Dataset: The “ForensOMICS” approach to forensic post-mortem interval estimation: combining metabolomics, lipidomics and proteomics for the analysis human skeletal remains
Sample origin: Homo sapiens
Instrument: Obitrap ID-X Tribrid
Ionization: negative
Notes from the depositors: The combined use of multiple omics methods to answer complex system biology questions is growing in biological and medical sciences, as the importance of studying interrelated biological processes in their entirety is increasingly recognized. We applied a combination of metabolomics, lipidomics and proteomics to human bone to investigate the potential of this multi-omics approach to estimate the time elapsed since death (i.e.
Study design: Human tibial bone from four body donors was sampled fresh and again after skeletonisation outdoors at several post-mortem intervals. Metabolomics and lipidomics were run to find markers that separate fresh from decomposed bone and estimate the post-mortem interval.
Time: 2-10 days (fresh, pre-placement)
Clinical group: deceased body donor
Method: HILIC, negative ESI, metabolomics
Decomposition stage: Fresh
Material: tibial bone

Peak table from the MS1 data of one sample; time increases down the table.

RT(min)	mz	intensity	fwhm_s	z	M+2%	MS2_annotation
2.50	353.141	7.7e5	5	1	3
2.50	368.081	2.5e5	62	1	-
2.50	439.304	2.1e5	5	1	-
2.50	381.274	1.8e5	6	1	-
2.53	633.486	2.9e5	4	-	-
2.53	775.607	2.8e5	5	1	27
2.54	661.521	9.2e5	4	1	16
2.54	481.329	2.3e5	11	-	-
2.54	397.234	2.2e5	5	1	-
2.54	514.297	2.1e5	4	1	-
2.54	659.502	1.9e5	3	1	-
2.54	583.471	1.6e5	2	1	-
2.54	380.270	1.6e5	11	-	-
2.55	478.292	3.8e5	8	1	-	LPE 18:1, C23H46NO7P [M-H]-
2.56	524.334	1.2e6	5	1	-
2.56	367.242	9.1e5	11	1	40
2.56	609.486	2.8e5	4	1	-
2.56	377.271	1.5e7	9	1	5
2.56	449.310	2.4e6	18	1	-
2.56	379.156	2.3e6	5	1	3
2.56	559.471	2.3e6	4	1	8
2.56	492.360	1.8e6	18	-	-
2.56	611.505	1.6e6	5	1	13
2.56	405.266	1.3e6	5	1	-
2.56	544.311	8.2e5	5	1	8
2.56	616.350	4.5e5	16	1	-
2.56	725.592	3.7e5	6	1	20
2.56	659.399	3.7e5	16	1	-
2.56	464.282	3.4e5	6	1	-
2.56	569.334	3.2e5	11	1	13
2.56	691.534	3.2e5	7	1	17
2.56	403.287	2.4e5	12	1	-
2.56	588.263	2.2e5	5	1	-
2.56	397.087	1.9e5	5	1	-
2.56	683.544	1.9e5	6	1	-
2.56	405.302	1.9e5	11	1	-
2.56	581.453	1.7e5	4	1	-
2.56	511.174	1.7e5	18	1	-
2.56	639.500	1.5e5	4	1	-
2.56	420.321	1.4e5	15	-	-
2.57	416.373	4.7e6	5	1	4
2.57	550.349	1.7e5	6	1	-
2.57	398.130	1.5e5	5	1	33
2.58	554.344	2.2e5	6	1	-
2.59	494.358	2.4e5	8	1	-
2.59	499.362	2.2e5	5	1	-	C28H51O7-
2.61	436.281	2.2e6	5	1	6	C21H43NO6P-
2.61	504.269	1.8e5	5	1	-
2.61	581.138	3.9e5	5	1	33
2.61	463.341	3.1e5	5	1	-	C28H47O5-
2.61	372.274	1.9e5	5	1	-
2.61	413.245	1.8e5	4	1	28
2.61	730.436	1.5e5	26	-	-
2.62	526.349	8.0e5	6	1	4	C25H53NO8P-
2.62	525.377	4.5e5	7	1	12	C30H53O7-
2.62	353.182	4.1e5	5	1	19
2.63	462.297	6.5e5	6	1	4
2.65	552.365	5.2e5	6	1	7
2.66	637.521	1.5e5	5	1	-
2.79	663.536	8.6e5	3	1	18
2.79	777.622	2.4e5	4	1	24
2.79	508.347	2.2e5	23	1	13
2.79	516.313	1.8e5	3	1	-
2.79	735.576	1.5e5	3	1	13
2.80	402.284	2.5e5	5	-	-
2.80	392.255	1.8e5	3	1	-
2.80	373.261	1.6e5	3	1	-
2.81	568.360	6.2e6	7	1	6
2.81	383.290	5.1e5	5	1	-
2.81	840.308	1.6e5	6	-	-
2.81	565.445	1.5e5	6	1	-
2.82	355.157	1.8e6	5	1	3
2.82	379.267	8.5e5	13	1	-
2.82	636.347	6.3e5	8	1	8
2.82	704.334	3.3e5	7	1	7
2.82	587.505	3.0e5	3	1	12
2.82	403.287	3.0e5	12	-	-
2.82	511.471	2.9e5	3	1	-	C32H63O4-
2.83	491.357	4.6e6	16	-	-
2.83	419.318	4.7e5	14	-	-
2.83	493.358	4.1e5	15	-	-
2.83	420.321	3.4e5	6	-	-
2.83	537.487	3.4e5	4	1	-	C34H65O4-
2.83	494.358	3.3e5	7	1	-
2.83	579.410	2.8e5	5	1	-
2.83	772.321	2.3e5	6	1	-
2.83	374.131	1.8e5	3	1	44
2.83	446.904	1.7e5	227	-	-
2.83	564.264	1.5e5	4	1	-
2.86	465.302	8.2e5	5	-	-
2.86	658.397	7.2e5	16	1	-
2.86	509.329	5.7e5	8	1	5	C29H49O5S-
2.86	591.461	3.7e5	8	1	10	C36H63O6-
2.86	482.358	2.6e5	7	1	-
2.86	412.305	2.6e5	8	1	-
2.86	424.305	2.2e5	5	1	-
2.86	470.358	2.0e5	5	1	15
2.86	685.487	1.7e5	8	1	-
2.86	594.375	1.7e5	7	1	-
2.86	678.478	1.6e5	7	-	-
2.86	477.323	1.4e5	4	-	-
2.86	527.288	1.4e5	12	1	-
2.87	377.271	1.7e7	10	1	2
2.87	480.308	7.5e6	5	1	5
2.87	405.266	7.3e5	7	1	-
2.87	548.295	5.9e5	5	1	5
2.87	691.534	3.6e5	9	1	15
2.87	569.334	3.0e5	13	1	23
2.87	520.908	2.7e5	18	1	-
2.87	405.302	2.5e5	10	1	-
2.87	616.282	2.4e5	5	1	-
2.87	450.297	2.3e5	6	-	-
2.87	378.916	2.1e5	86	-	-
2.87	585.484	1.8e5	7	-	-
2.87	1003.669	1.8e5	4	1	24
2.87	684.269	1.7e5	5	1	-
2.87	455.248	1.6e5	8	1	-
2.88	563.502	4.1e6	6	1	8
2.88	544.311	6.9e5	10	1	12
2.88	590.279	2.4e5	7	1	-
2.88	580.529	2.1e5	5	1	-
2.88	641.516	1.9e5	6	1	-
2.88	400.146	1.9e5	8	-	-
2.88	397.305	1.8e5	6	1	-
2.88	812.581	1.6e5	5	1	20
2.88	397.087	1.5e5	11	-	-
2.89	381.172	2.2e6	9	1	4
2.89	530.358	2.2e5	5	1	-
2.89	506.323	1.5e5	5	1	-
2.91	452.921	3.8e5	16	1	-
2.91	508.373	1.9e5	6	1	-
2.91	613.521	1.3e6	8	1	13
2.91	384.933	3.9e5	13	-	-
2.91	727.607	2.7e5	9	1	24
2.91	365.279	1.6e5	5	1	-
2.91	685.560	1.4e5	8	1	20
2.92	466.300	3.3e5	11	1	-
2.92	479.318	3.0e5	4	-	-
2.92	496.339	2.3e5	5	1	-
2.92	458.877	1.7e5	13	-	-
2.92	390.890	1.7e5	17	-	-
2.93	370.295	6.8e5	5	1	-
2.93	496.373	3.9e5	5	1	-
2.93	605.403	2.2e5	4	1	-
2.93	711.502	1.7e5	9	1	18
2.95	367.242	9.8e5	6	1	39
2.95	360.266	3.2e5	4	1	40
2.99	655.157	9.7e5	5	1	44
3.00	411.321	1.6e5	5	1	-
3.01	552.365	1.8e5	6	-	-
3.10	464.312	1.5e6	6	1	4	C23H47NO6P-
3.10	554.380	3.5e5	6	1	8
3.10	532.300	1.5e5	5	1	-
3.29	677.431	2.3e5	6	1	10
3.30	593.476	2.7e5	9	1	10	C36H65O6-
3.37	542.368	4.9e5	7	1	7
3.38	479.372	1.7e6	6	1	5	C29H51O5-
3.38	525.378	1.2e6	5	1	7	C30H53O7-
3.38	515.349	1.1e6	6	1	34
3.38	658.397	5.6e5	11	-	-
3.38	394.261	5.3e5	9	1	-
3.38	439.352	3.5e5	6	1	-
3.38	481.329	2.7e5	8	1	-
3.38	569.334	2.3e5	9	-	-
3.38	403.287	1.7e5	8	1	-
3.38	687.502	1.7e5	5	1	12
3.38	617.353	1.6e5	11	-	-
3.39	402.161	1.5e5	5	1	40
3.40	567.533	5.4e5	4	1	7
3.40	468.313	1.7e5	5	1	-
3.40	729.623	1.4e5	5	1	18
3.41	491.357	3.8e6	12	1	7
3.41	383.188	2.8e6	6	1	4
3.41	367.242	9.4e5	7	1	42
3.41	379.267	6.2e5	8	1	3
3.41	615.536	6.0e5	5	1	16
3.41	544.311	5.3e5	6	1	12
3.41	713.518	5.3e5	8	1	12
3.41	616.350	3.5e5	11	-	-
3.41	509.383	2.8e5	6	1	8
3.41	405.266	2.7e5	5	-	-
3.41	659.399	2.7e5	11	-	-
3.41	691.534	2.4e5	6	1	16
3.41	593.549	2.3e5	2	1	-	C38H73O4-
3.41	641.552	2.2e5	5	1	12	C42H73O4-
3.41	703.490	2.2e5	8	1	50
3.44	372.310	2.8e5	5	1	-
3.44	362.281	2.5e5	5	1	30
3.44	409.203	2.3e5	5	1	-
3.44	730.509	2.3e5	9	1	13
3.44	427.352	1.7e5	5	1	-
3.44	499.354	1.5e5	5	1	26
3.49	729.175	9.3e5	5	1	50
3.49	403.262	2.2e5	6	1	-
3.55	453.368	2.1e5	6	-	-
3.58	427.232	4.5e6	6	1	6
3.58	417.203	9.9e5	5	1	40
3.58	381.227	2.8e5	6	1	6
3.59	495.219	1.6e5	5	1	-
3.63	913.579	2.5e5	6	1	-
3.68	978.590	1.9e5	6	1	20
3.68	915.593	1.6e5	7	1	24
3.69	961.600	6.0e5	5	1	22
3.69	951.572	2.5e5	5	1	48
3.82	505.330	1.5e5	6	1	8
3.92	469.258	2.1e5	6	1	66
4.07	459.325	4.8e5	6	1	6
4.22	803.194	6.1e5	6	1	62
4.22	820.184	1.9e5	6	1	56
4.25	1151.701	5.0e5	6	1	23
4.30	564.342	2.0e5	6	1	11
4.30	505.330	1.6e5	16	-	-
4.43	459.325	3.9e5	6	1	6
4.64	505.330	8.0e5	6	1	7	C33H45O4-
4.66	619.307	2.5e5	6	1	14
4.66	522.321	1.9e5	6	1	-
4.89	461.362	2.1e5	6	1	-
5.19	894.202	1.8e5	6	1	82
5.20	877.212	5.1e5	6	1	63
5.28	505.330	2.3e5	6	1	7	C33H45O4-
5.30	459.325	3.0e5	7	1	8
5.31	719.532	2.6e6	7	1	10	SM 32:1;O2, C37H75N2O6P [M+HCOO]-
5.31	787.519	2.9e5	7	1	12	C39H77N2NaO10P-
5.46	745.547	2.3e6	7	1	11	C39H77N2O6P [M+HCOO]-
5.46	695.508	4.6e5	12	1	12
5.46	813.534	2.4e5	6	1	14	C41H79N2NaO10P-
5.54	446.374	2.1e5	6	1	8
5.74	721.548	2.7e5	6	1	-	SM 32:0;O2, C37H77N2O6P [M+HCOO]-
5.77	679.513	3.0e5	9	1	12
5.77	552.461	1.7e5	6	1	11
5.81	572.429	3.3e6	5	1	7
5.90	733.548	2.0e6	6	1	11
5.90	801.534	2.6e5	6	1	14
5.92	643.440	2.4e5	6	1	11
6.09	763.558	9.2e5	6	1	12
6.10	1068.664	2.4e5	6	1	24
6.11	598.503	1.9e5	6	1	9	C35H68NO6-
6.16	951.230	6.1e5	6	1	77
6.17	968.220	1.9e5	6	1	80
6.25	508.347	3.0e5	176	-	-
6.25	559.344	2.2e5	64	-	-
6.37	514.891	1.6e5	143	-	-
6.39	906.612	6.4e5	5	1	18	C47H88NO15-
6.42	951.524	3.6e5	10	-	-
6.42	616.350	3.0e5	19	1	-
6.42	1019.511	1.5e5	11	1	18
6.44	1173.756	7.2e5	5	1	-
6.44	799.528	4.1e5	8	1	12
6.45	883.537	9.9e5	10	1	14
6.46	747.563	4.5e7	7	1	12
6.46	815.550	4.1e6	8	1	13
6.47	687.538	7.2e5	7	1	14
6.47	737.535	6.2e5	7	1	39
6.47	805.521	2.6e5	9	1	37
6.47	741.820	2.1e5	3	-	-
6.47	753.372	2.1e5	3	-	-
6.48	877.520	4.0e5	8	1	14
6.49	764.553	2.3e5	7	-	-
6.50	945.507	2.1e5	9	1	15
6.51	1175.769	4.7e5	8	1	32
6.51	952.527	1.8e5	10	-	-
6.55	659.511	3.3e5	6	1	10
6.59	841.565	2.3e5	6	1	11	C43H83N2NaO10P-
6.60	773.578	1.1e6	7	1	13	SM 36:2;O2, C41H81N2O6P [M+HCOO]-
6.61	577.445	1.5e5	5	1	-
6.75	802.557	2.1e5	6	1	16
6.76	668.454	7.3e5	5	1	14
6.77	544.448	2.2e6	5	1	31
6.77	571.467	1.8e6	5	-	-
6.78	554.477	4.7e6	6	1	8	C33H64NO5-
6.78	622.464	3.1e5	5	1	8
6.78	593.488	1.7e5	6	1	12
6.79	761.579	2.0e5	6	1	-	SM 35:1;O2, C40H81N2O6P [M+HCOO]-
6.82	744.561	5.4e5	6	1	14	C41H78NO10-
6.83	953.539	2.1e5	6	1	14
6.84	749.579	7.4e6	6	1	13
6.84	817.566	1.1e6	6	1	13	C41H83N2NaO10P-
6.85	885.552	4.2e5	6	1	16
6.85	739.549	1.6e5	6	1	39
6.88	580.492	6.0e6	5	1	8	C35H66NO5-
6.88	619.503	2.4e5	6	1	9
6.89	570.464	2.4e6	6	-	-
6.89	597.482	1.8e6	6	1	8
6.89	572.462	7.4e5	6	1	8
6.89	694.469	7.2e5	5	1	16
6.89	648.480	3.6e5	5	1	9	C36H67NNaO7-
6.89	593.440	2.7e5	5	1	-
6.96	1025.249	7.3e5	5	1	93
6.96	1015.220	1.5e5	5	1	106
6.97	1042.238	1.9e5	5	1	76
6.99	761.578	2.7e6	6	1	14
6.99	829.566	4.3e5	6	1	18
6.99	897.552	1.8e5	6	1	18
7.05	508.347	3.1e5	71	-	-
7.05	559.344	2.4e5	35	1	-
7.12	606.508	2.3e5	7	1	11	C37H68NO5-
7.12	596.479	1.7e5	5	-	-
7.12	623.498	1.5e5	5	1	13
7.13	394.261	9.8e5	7	1	-
7.13	691.534	5.7e5	7	1	21
7.13	416.282	4.6e5	7	1	-
7.13	805.620	3.6e5	50	-	-
7.13	544.311	3.0e5	8	1	-
7.13	683.420	2.9e5	18	-	-
7.13	384.933	2.8e5	35	1	-
7.13	556.492	2.4e5	5	1	7
7.13	546.464	1.8e5	4	1	28
7.13	421.297	1.7e5	7	-	-
7.13	642.376	1.7e5	15	-	-
7.14	377.271	1.1e7	7	1	3
7.14	367.242	1.4e6	7	1	34
7.14	455.248	4.0e5	6	1	7
7.14	403.287	1.6e5	16	-	-
7.14	485.271	1.5e5	4	1	-
7.15	520.908	2.0e5	32	-	-
7.16	378.916	4.2e5	11	1	-
7.16	452.921	3.4e5	13	-	-
7.16	446.904	2.8e5	34	-	-
7.16	514.891	2.7e5	22	1	-
7.16	582.878	2.0e5	26	-	-
7.17	588.895	1.6e5	15	1	-
7.20	658.397	7.7e5	23	1	18
7.20	641.374	3.4e5	23	-	-
7.20	569.334	2.5e5	11	-	-
7.20	530.368	1.9e5	74	1	-
7.21	494.359	1.5e5	58	1	-
7.25	489.393	5.7e5	6	1	11
7.28	568.492	3.5e6	6	1	8	C34H66NO5-
7.28	558.464	1.5e6	5	1	31
7.28	585.482	1.2e6	5	1	7
7.28	682.469	4.9e5	5	1	14
7.28	636.479	1.9e5	5	1	-	C35H67NNaO7-
7.31	588.474	7.1e5	5	1	32
7.31	615.493	3.7e5	5	1	10
7.32	598.503	1.4e6	5	1	9	C35H68NO6-
7.32	607.456	5.6e5	5	1	10
7.34	763.594	2.9e5	5	1	-	SM 35:0;O2, C40H83N2O6P [M+HCOO]-
7.42	778.557	1.4e6	5	1	15
7.42	846.544	2.4e5	5	1	14
7.47	715.569	1.9e5	6	1	14	C40H80N2O6P-
7.47	775.594	9.7e6	6	1	13	C42H84N2O8P-
7.47	843.581	1.5e6	6	1	13	C43H85N2NaO10P-
7.47	911.568	5.5e5	6	1	14
7.47	765.568	2.9e5	6	1	32
7.47	833.553	1.5e5	6	1	35
7.48	804.573	6.8e5	6	1	14
7.48	979.555	2.3e5	6	-	-
7.48	905.551	1.7e5	6	1	15
7.52	519.403	3.4e5	5	1	8
7.52	473.398	1.8e5	5	1	-
7.53	509.375	1.5e5	5	1	28
7.56	827.625	3.9e5	6	1	16	SM 40:3;O2, C45H87N2O6P [M+HCOO]-
7.58	801.610	7.3e5	6	1	15	SM 38:2;O2, C43H85N2O6P [M+HCOO]-
7.61	1099.267	7.5e5	5	1	96
7.62	1091.237	1.9e5	5	1	50
7.62	735.575	1.8e5	6	1	14
7.62	1116.257	1.5e5	5	1	89
7.62	1089.238	1.4e5	5	1	-
7.64	853.640	4.9e5	7	1	16
7.64	733.560	1.6e5	6	1	-
7.66	481.329	2.9e5	29	-	-
7.67	559.344	2.6e5	30	1	-
7.68	761.591	3.2e5	7	1	-
7.68	830.588	2.5e5	5	1	9
7.70	566.513	1.8e5	5	1	-
7.72	730.437	4.7e5	54	-	-
7.73	572.480	1.2e7	8	1	32
7.73	599.498	6.4e6	8	1	9
7.73	696.485	2.7e6	8	1	17
7.73	676.515	3.5e5	10	-	-
7.73	748.574	2.1e5	6	1	-
7.73	595.485	1.9e5	6	1	-
7.73	694.491	1.5e5	8	-	-
7.73	830.685	1.4e5	6	1	-
7.74	650.495	2.7e6	6	1	9
7.74	626.534	2.1e5	6	-	-
7.74	578.557	1.9e5	4	-	-
7.74	616.428	1.8e5	8	1	87
7.74	520.908	1.7e5	49	-	-
7.74	586.499	1.7e5	5	-	-
7.74	718.482	1.5e5	5	1	-
7.75	582.508	6.4e7	5	1	9	C35H68NO5-
7.75	1109.989	1.5e6	5	1	63
7.75	1120.018	1.3e6	5	1	29
7.75	621.519	9.0e5	6	1	10
7.75	536.502	5.6e5	5	1	7
7.75	712.466	1.9e5	5	1	-
7.75	634.472	1.8e5	5	1	-
7.76	731.439	2.8e5	54	-	-
7.76	648.486	2.0e5	6	1	-
7.76	772.592	1.8e5	6	1	-
7.76	677.519	1.5e5	8	1	-
7.80	777.610	1.7e6	5	1	14	SM 36:0;O2, C41H85N2O6P [M+HCOO]-
7.80	845.597	3.2e5	5	1	18	C43H87N2NaO10P-
7.84	608.523	2.5e6	5	1	10	C37H70NO5-
7.84	598.495	1.2e6	5	-	-
7.84	787.606	3.6e5	6	1	-
7.84	722.501	2.7e5	5	1	15
7.84	559.344	2.5e5	9	-	-
7.85	625.514	7.9e5	5	1	10
